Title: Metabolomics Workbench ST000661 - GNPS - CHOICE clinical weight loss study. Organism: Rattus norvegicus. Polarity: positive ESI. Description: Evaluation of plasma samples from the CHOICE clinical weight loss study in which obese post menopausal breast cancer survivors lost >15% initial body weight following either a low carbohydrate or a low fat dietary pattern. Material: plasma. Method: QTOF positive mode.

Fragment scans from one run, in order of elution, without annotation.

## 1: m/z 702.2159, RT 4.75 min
M/Z|I(rel)
147.0661|4.4
207.0335|10.1
223.0649|33.0
267.0009|25.4
281.0529|38.3
297.0841|22.5
315.0946|6.2
341.0204|52.1
355.0726|100.0
371.1035|95.9
429.0915|83.9
445.1228|67.4
463.1313|4.5
503.1093|4.4
519.1411|8.2
651.1452|4.3
667.1802|22.8
685.1900|4.2
702.2176|50.0

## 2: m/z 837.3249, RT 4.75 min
M/Z|I(rel)
217.0178|29.4
643.2947|100.0
837.3239|96.6

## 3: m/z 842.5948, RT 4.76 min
M/Z|I(rel)
184.0735|16.9
702.4740|3.1
742.5007|2.9
806.5755|0.9
824.5844|10.1
842.5941|100.0

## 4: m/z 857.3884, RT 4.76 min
M/Z|I(rel)
184.0724|6.1
195.0366|19.9
237.0838|100.0
824.5812|4.7
857.3898|57.6

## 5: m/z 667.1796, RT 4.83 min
M/Z|I(rel)
195.0320|5.9
221.0836|12.5
223.0554|12.5
237.0778|9.7
266.9990|20.6
281.0542|17.6
341.0190|55.7
355.0739|51.4
429.0910|100.0
621.3128|28.8
622.3381|20.9
667.1810|54.2

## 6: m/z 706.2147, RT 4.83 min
M/Z|I(rel)
225.0607|14.5
299.0842|8.8
342.0217|8.5
343.0160|10.9
345.0114|9.2
355.0728|9.3
356.0775|14.0
357.0686|32.8
358.0687|13.7
359.0667|18.5
371.1033|9.1
373.1018|24.1
374.1010|10.5
375.0989|13.2
431.0925|14.7
432.0903|9.3
433.0835|11.6
447.1252|21.8
448.1171|13.5
449.1117|12.4
671.1737|13.1
706.2158|100.0

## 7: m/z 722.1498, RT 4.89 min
M/Z|I(rel)
135.0628|24.3
147.0621|4.3
460.9518|82.2
522.9736|22.1
537.0251|30.6
549.0259|100.0
611.0361|33.7
611.0572|5.4
615.0815|7.6
627.0755|73.8
661.9612|4.5
687.0942|8.1
687.1194|6.9
705.1092|14.0
705.1465|10.5
722.1456|91.1

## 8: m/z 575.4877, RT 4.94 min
M/Z|I(rel)
292.1997|8.4
540.3660|7.6
558.4648|100.0
558.4974|5.8
575.4940|45.7

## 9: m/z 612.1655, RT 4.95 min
M/Z|I(rel)
207.0327|7.7
223.0640|20.9
266.9990|14.3
281.0517|87.6
297.0839|44.2
299.0609|15.1
355.0712|100.0
371.1011|36.1
373.0800|6.9
595.1401|18.2
612.1660|64.4

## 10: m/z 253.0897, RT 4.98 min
M/Z|I(rel)
59.0639|43.8
116.9682|83.4
134.9784|6.8
195.0361|100.0
253.0906|11.3

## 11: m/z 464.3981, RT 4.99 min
M/Z|I(rel)
95.0916|6.8
123.0824|4.1
127.0391|5.6
137.0616|5.1
139.0790|4.4
167.0689|7.6
168.0731|7.1
177.0910|17.8
178.0962|12.6
178.1207|4.3
182.0999|5.6
195.0365|11.2
338.3505|9.4
400.3734|6.2
404.3599|16.1
404.3768|17.5
418.3825|9.5
419.3088|4.7
423.3248|4.8
428.3583|25.2
446.3716|100.0

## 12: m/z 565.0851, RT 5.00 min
M/Z|I(rel)
195.0363|29.7
310.9970|5.4
329.0083|13.7
371.0555|100.0
565.0846|8.4

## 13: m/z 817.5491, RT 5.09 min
M/Z|I(rel)
163.1110|3.6
184.0733|8.6
195.0356|2.6
219.1754|8.3
470.2288|4.4
526.2943|3.5
576.2715|10.4
632.3351|18.3
688.3998|37.5
697.5253|2.8
744.4586|16.4
800.5178|6.1
817.5574|100.0

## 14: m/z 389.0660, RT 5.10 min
M/Z|I(rel)
116.9687|33.6
134.9791|4.1
195.0365|100.0
371.0562|18.6
389.0669|4.9

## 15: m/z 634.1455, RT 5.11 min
M/Z|I(rel)
135.0623|17.5
184.0759|23.4
197.0765|20.7
326.9699|12.5
388.9849|26.0
461.0244|7.4
499.1554|24.4
539.0714|100.0
561.1752|5.4
572.1749|13.7
572.1970|12.4
590.4593|33.5
601.0327|5.6
617.1818|12.8
634.1407|35.5

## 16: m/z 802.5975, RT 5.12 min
M/Z|I(rel)
184.0739|33.9
608.4645|30.0
784.5916|94.8
802.5971|100.0

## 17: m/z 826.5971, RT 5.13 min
M/Z|I(rel)
184.0738|22.9
632.1756|38.2
808.5894|100.0
826.5958|92.7

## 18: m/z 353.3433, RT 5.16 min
M/Z|I(rel)
59.0584|11.2
69.0737|29.2
69.0877|5.4
116.9662|5.1
127.0854|8.1
146.8715|19.7
148.8890|24.2
156.0795|4.5
195.0347|16.6
211.0956|6.3
232.9830|100.0
250.9980|10.6
270.1099|7.1
285.2787|4.9
293.0042|77.5
311.0216|12.7
353.3441|80.1

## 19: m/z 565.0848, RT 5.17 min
M/Z|I(rel)
195.0358|24.5
310.9969|5.8
329.0073|13.3
371.0551|100.0
565.0838|7.1

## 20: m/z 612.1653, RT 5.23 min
M/Z|I(rel)
207.0319|10.8
223.0637|23.7
266.9999|5.9
281.0521|100.0
297.0829|62.1
299.0623|12.4
355.0714|72.6
371.1042|4.2
373.0818|7.1
595.1396|19.1
612.1658|37.6

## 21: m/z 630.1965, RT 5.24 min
M/Z|I(rel)
207.0318|11.3
223.0595|10.3
223.0712|14.0
225.0619|4.9
250.9704|4.2
266.9994|25.3
281.0504|36.8
299.0801|2.6
341.0273|3.6
355.0718|59.9
356.0659|4.9
357.0658|7.0
371.1033|53.0
371.1310|6.3
372.1138|8.4
373.1016|20.7
445.1259|9.7
447.1174|4.2
535.9771|2.5
570.0906|4.7
571.3729|6.3
630.1932|100.0

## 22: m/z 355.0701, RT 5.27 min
M/Z|I(rel)
73.0528|11.5
116.9701|3.6
250.9762|18.6
267.0013|36.0
355.0735|100.0

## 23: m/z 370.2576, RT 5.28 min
M/Z|I(rel)
71.0893|4.6
118.9218|4.0
162.9460|23.4
184.0650|7.5
184.0747|7.5
195.0317|5.1
222.0209|8.2
262.2525|20.8
353.2636|6.9
353.3047|3.4
361.2517|33.1
361.2797|3.5
370.2605|100.0

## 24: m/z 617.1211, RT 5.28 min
M/Z|I(rel)
223.0678|1.4
224.0597|1.4
282.0447|3.8
283.0536|4.3
284.0549|1.8
286.0497|1.2
298.0999|3.7
299.0880|5.7
300.0858|2.0
301.0603|2.0
357.0654|3.1
358.0627|2.2
358.0804|1.1
359.0678|1.8
360.0633|2.9
557.0494|1.1
557.1660|1.1
558.1679|20.7
600.1353|2.3
600.1806|1.7
615.1996|2.6
617.1224|100.0

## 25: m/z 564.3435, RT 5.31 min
M/Z|I(rel)
195.0381|4.4
203.1397|5.4
219.1761|62.6
219.1924|13.5
260.1613|29.5
329.0033|3.4
346.1783|62.9
371.0586|2.7
383.1577|2.8
564.3450|100.0

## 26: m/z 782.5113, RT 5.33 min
M/Z|I(rel)
184.0732|28.4
217.1602|1.2
219.1735|11.8
260.1651|11.0
303.1691|6.1
346.1763|9.4
541.4841|1.7
564.3399|11.4
588.0741|1.8
599.5030|2.2
641.5204|8.0
665.4811|2.9
723.4772|2.2
723.5115|1.9
724.5473|11.9
764.5648|3.3
780.1083|2.0
782.5136|100.0

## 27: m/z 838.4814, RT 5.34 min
M/Z|I(rel)
184.0753|3.0
355.0733|2.7
357.0650|3.5
371.1048|1.9
373.1048|2.6
403.0012|3.9
433.0783|2.4
475.0056|3.7
505.1031|1.9
565.0715|4.3
579.1071|4.4
580.0939|3.6
580.1225|2.4
581.1087|7.3
643.3276|9.4
644.3322|47.1
654.1247|2.9
655.1213|5.9
803.1725|5.3
835.8921|2.5
838.4897|100.0

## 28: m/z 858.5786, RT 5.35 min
M/Z|I(rel)
59.0627|3.2
59.0695|2.3
184.0752|3.0
195.0331|3.4
237.0827|4.6
238.0874|3.1
534.9740|2.5
664.2054|1.7
673.5059|3.1
673.5259|3.1
685.0604|8.1
695.3732|0.7
763.5042|0.7
798.4745|3.0
800.5190|2.8
800.5626|1.5
801.5068|1.1
807.8531|1.1
840.2013|1.2
840.5764|1.2
841.5707|1.6
858.5778|100.0

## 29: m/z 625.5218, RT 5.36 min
M/Z|I(rel)
116.9691|8.7
195.0360|100.0
339.2906|11.5
625.5217|87.8

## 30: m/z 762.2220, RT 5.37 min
M/Z|I(rel)
184.0726|13.3
266.9999|5.2
281.0516|16.8
281.0624|4.2
341.0157|12.3
341.0381|5.4
355.0706|35.4
371.1183|3.7
400.9809|6.5
415.0346|7.9
429.0834|22.1
429.0970|6.7
429.1212|5.3
445.1271|4.1
475.0077|6.3
489.0559|7.1
491.0435|4.3
503.1061|21.0
579.1118|4.7
727.1248|14.8
727.1611|41.0
762.2166|100.0

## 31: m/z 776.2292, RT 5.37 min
M/Z|I(rel)
223.0592|3.7
281.0496|29.1
341.0124|16.2
341.0294|4.6
355.0714|40.5
355.1284|7.1
371.1000|67.2
402.9875|7.5
415.0381|3.8
429.0893|35.8
445.1224|34.4
445.1479|5.3
503.1122|45.0
732.2339|10.2
741.1969|10.2
776.2331|100.0

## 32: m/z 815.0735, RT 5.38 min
M/Z|I(rel)
427.0157|57.0
445.0151|5.1
603.0314|100.0
616.1751|28.4
621.0426|91.8
754.9375|4.3
797.0624|61.3
815.0709|41.8

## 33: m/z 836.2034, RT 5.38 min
M/Z|I(rel)
147.0666|3.8
221.0831|7.0
223.0639|8.2
281.0511|8.8
297.0882|4.6
341.0207|9.7
355.0702|35.4
371.1024|16.4
400.9887|15.3
415.0382|13.0
429.0922|20.9
431.0699|14.0
475.0066|21.1
489.0497|17.6
505.0904|16.4
563.0771|30.5
579.1062|35.9
653.1252|25.7
727.1387|7.2
785.1315|4.8
801.1684|38.8
836.2030|100.0

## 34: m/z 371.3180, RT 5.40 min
M/Z|I(rel)
114.9533|4.7
116.9685|58.1
134.9796|9.8
184.8562|8.2
195.0362|100.0
267.0034|11.4
268.9486|11.7
295.0052|5.4
310.9993|12.8
329.0074|25.2
353.0426|8.5
355.0670|4.6

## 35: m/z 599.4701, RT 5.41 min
M/Z|I(rel)
195.0305|17.4
259.0967|33.3
313.2897|7.3
339.2926|7.6
441.2906|34.8
469.3357|26.9
485.3395|9.1
522.1589|47.4
599.4700|100.0

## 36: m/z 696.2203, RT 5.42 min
M/Z|I(rel)
281.0536|20.7
501.9749|5.7
503.1023|26.7
618.0070|10.6
636.1490|6.4
663.1665|23.3
679.1926|100.0
696.2177|74.4

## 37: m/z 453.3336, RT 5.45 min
M/Z|I(rel)
187.0377|26.8
217.0189|20.0
259.0651|53.1
420.3622|2.5
435.3869|44.0
453.3350|100.0

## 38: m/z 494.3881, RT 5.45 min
M/Z|I(rel)
187.0350|5.1
405.3600|4.1
417.3784|8.8
419.3540|9.0
431.3758|4.4
435.3782|16.4
447.3579|6.4
453.3312|18.4
453.3930|91.2
476.3781|11.4
494.3857|100.0

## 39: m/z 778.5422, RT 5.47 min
M/Z|I(rel)
223.0641|26.5
266.9999|22.5
281.0524|54.6
282.0526|23.7
283.0499|32.9
341.0195|39.1
342.0199|22.4
343.0174|35.8
355.0716|94.0
356.0723|55.7
357.0699|89.3
371.1028|100.0
372.1039|59.3
373.1013|98.8
429.0905|41.5
430.0914|30.3
431.0893|65.6
445.1216|44.7
446.1228|33.1
447.1202|70.0
505.1078|55.2
743.1978|79.1

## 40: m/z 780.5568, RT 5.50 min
M/Z|I(rel)
281.0524|28.0
283.0507|40.0
343.0183|37.6
355.0727|39.7
356.0732|39.6
357.0705|93.4
358.0709|38.6
359.0688|38.1
371.1042|39.2
372.1039|41.9
373.1020|100.0
374.1021|41.6
375.0999|40.6
431.0902|50.1
433.0887|31.0
447.1214|52.7
448.1212|28.4
449.1186|35.0
505.1100|32.2
507.1078|32.3
745.1974|91.8
780.5567|28.0

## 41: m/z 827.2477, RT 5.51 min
M/Z|I(rel)
69.0472|20.9
184.0775|6.2
560.1515|3.2
633.1722|47.6
633.2209|6.3
767.4850|5.0
808.5865|14.8
809.1966|3.9
809.5950|10.3
827.2388|100.0

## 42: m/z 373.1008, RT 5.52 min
M/Z|I(rel)
73.0486|15.9
75.0446|4.0
250.9745|4.4
252.9676|7.5
267.0005|13.4
268.0016|4.9
268.9967|51.2
283.0503|11.7
355.0676|16.9
357.0681|100.0
373.1014|45.4

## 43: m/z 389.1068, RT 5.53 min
M/Z|I(rel)
116.9687|34.0
134.9781|4.8
195.0362|100.0
371.0558|18.1

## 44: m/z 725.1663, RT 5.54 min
M/Z|I(rel)
147.0660|6.8
207.0340|5.3
221.0808|4.7
281.0541|61.9
324.9961|12.5
341.0215|30.6
355.0689|42.4
415.0391|20.8
427.0019|5.7
429.0919|33.9
429.1099|11.5
503.1090|100.0
621.0583|10.4
725.1627|31.2

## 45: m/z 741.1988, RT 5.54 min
M/Z|I(rel)
147.0659|11.6
184.0741|17.7
221.0864|10.0
267.0031|5.1
281.0518|87.5
299.0717|5.1
326.9691|6.7
341.0201|35.6
355.0706|18.5
359.0305|4.7
415.0352|23.5
429.0888|44.5
445.1115|4.7
503.1100|100.0
725.1542|8.0
741.1946|93.2

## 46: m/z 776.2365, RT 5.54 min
M/Z|I(rel)
207.0324|5.0
223.0642|17.4
267.0001|15.8
281.0523|44.4
297.0840|19.4
341.0195|36.9
355.0719|85.4
371.1027|100.0
389.1133|8.2
415.0389|8.5
429.0908|58.8
445.1221|61.7
503.1101|42.1
519.1412|16.6
741.1994|39.4
776.2360|81.0

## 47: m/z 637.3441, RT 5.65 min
M/Z|I(rel)
83.0503|1.3
173.0366|3.0
211.0597|1.0
215.1421|1.2
229.0988|8.1
241.0624|1.1
267.1502|2.7
279.1206|1.0
285.1625|2.2
285.1733|2.1
297.1268|5.6
311.1366|4.0
353.1879|24.3
367.2093|3.0
375.1321|2.0
430.0899|2.3
431.1754|11.9
442.9886|2.2
619.0056|2.6
619.0297|1.8
637.3449|100.0

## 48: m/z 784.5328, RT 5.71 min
M/Z|I(rel)
184.0731|46.5
219.1747|100.0

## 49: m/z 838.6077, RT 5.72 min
M/Z|I(rel)
184.0746|26.8
780.5547|100.0
838.6060|22.5

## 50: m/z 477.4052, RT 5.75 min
M/Z|I(rel)
59.0639|37.2
95.0870|3.4
107.0872|7.1
163.1098|11.0
193.0885|9.6
195.0364|31.3
259.2097|5.6
371.2754|6.7
375.3288|5.9
417.1617|10.6
417.1877|3.5
459.3849|11.1
477.4065|100.0

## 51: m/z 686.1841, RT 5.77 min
M/Z|I(rel)
207.0356|13.0
223.0649|23.9
267.0027|22.9
281.0522|41.8
297.0862|9.5
341.0175|10.2
355.0721|100.0
371.1007|76.4
429.0933|33.1
445.1192|4.2
445.1430|10.5
686.1831|92.6

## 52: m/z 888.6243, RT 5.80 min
M/Z|I(rel)
184.0740|11.8
628.5368|4.8
830.5730|100.0
888.6268|16.2

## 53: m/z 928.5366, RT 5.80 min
M/Z|I(rel)
181.0245|0.9
341.0212|0.9
355.0636|1.2
356.0717|1.8
357.0687|2.5
371.1032|2.1
372.1046|0.8
373.1002|2.0
431.0804|0.8
446.1272|1.0
526.3269|3.0
526.3478|2.2
550.3344|0.7
582.3124|0.8
624.3013|3.5
651.5381|14.9
651.5829|1.9
809.4393|1.5
809.4755|1.1
868.5181|9.0
911.5671|1.7
928.5402|100.0

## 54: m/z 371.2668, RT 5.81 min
M/Z|I(rel)
73.0524|6.2
79.0563|6.4
86.0968|6.7
116.9685|81.2
118.9841|5.9
129.0588|8.2
149.0465|4.4
162.9450|24.8
162.9643|10.4
195.0359|97.8
195.0573|5.0
252.9605|11.5
264.2682|16.1
266.9985|25.0
268.9490|11.8
311.0071|19.1
329.0066|67.0
353.0434|13.5
355.0666|38.8
362.2645|39.5
371.2669|100.0

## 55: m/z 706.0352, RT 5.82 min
M/Z|I(rel)
125.0010|4.2
184.0734|100.0
185.0759|33.9
186.0785|12.7

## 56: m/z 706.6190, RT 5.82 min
M/Z|I(rel)
184.0733|100.0
185.0760|35.5
186.0780|30.8
187.0805|5.7

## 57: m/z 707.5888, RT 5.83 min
M/Z|I(rel)
184.0735|54.6
185.0781|16.6
186.0784|22.1
187.0796|3.2
707.5858|100.0

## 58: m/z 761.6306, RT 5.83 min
M/Z|I(rel)
184.0736|49.1
703.5790|100.0

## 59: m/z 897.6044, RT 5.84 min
M/Z|I(rel)
184.0730|27.4
703.5776|100.0
897.6078|17.3

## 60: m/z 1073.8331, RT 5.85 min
M/Z|I(rel)
184.0753|3.2
520.5183|3.0
685.5652|2.3
722.5441|15.1
722.5743|1.2
1073.8376|100.0
